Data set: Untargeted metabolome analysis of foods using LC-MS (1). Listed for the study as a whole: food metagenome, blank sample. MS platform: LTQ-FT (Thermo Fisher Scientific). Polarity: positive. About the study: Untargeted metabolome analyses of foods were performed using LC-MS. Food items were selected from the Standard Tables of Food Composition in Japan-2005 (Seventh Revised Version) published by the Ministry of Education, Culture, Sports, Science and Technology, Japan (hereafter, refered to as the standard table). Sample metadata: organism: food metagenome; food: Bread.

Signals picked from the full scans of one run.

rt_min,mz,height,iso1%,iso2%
20.57,707.219,6.1e4,27,7
20.57,522.202,4.6e4,21,-
20.57,366.108,1.2e4,-,-
20.57,991.332,1.1e4,-,-
20.57,702.262,1.1e4,-,-
20.57,385.091,9.8e3,-,-
20.57,1031.321,9.3e3,-,-
20.62,684.254,2.6e4,-,-
20.62,528.160,8.9e3,-,-
20.72,592.243,3.3e4,24,-
20.72,597.199,2.7e4,29,-
20.72,575.217,1.1e4,-,-
20.77,644.238,2.0e4,26,-
20.89,426.045,1.3e4,-,-
20.89,414.044,1.2e4,-,-
21.01,388.120,1.8e4,-,-
21.01,614.735,9.1e3,-,-
21.01,423.147,8.1e3,-,-
21.06,407.115,7.3e4,16,-
21.06,210.097,3.9e4,-,-
21.06,557.168,3.0e4,24,-
21.06,175.060,2.0e4,-,-
21.06,439.052,1.1e4,-,-
21.06,964.823,8.9e3,-,-
21.10,215.052,4.6e4,9,-
21.10,427.052,8.5e3,-,-
21.19,430.156,1.6e4,-,-
21.42,597.198,1.3e4,-,-
21.48,592.243,1.3e4,-,-
21.48,257.113,9.0e3,-,-
21.84,254.161,3.9e4,-,-
21.84,414.044,2.3e4,-,-
21.84,576.095,1.0e4,-,-
21.90,632.200,2.7e4,29,-
21.90,535.199,1.5e4,-,-
21.90,521.256,1.1e4,-,-
21.99,289.089,2.6e4,-,-
22.04,284.133,1.1e4,-,-
22.09,314.091,8.8e3,-,-
22.16,446.151,8.0e3,-,-
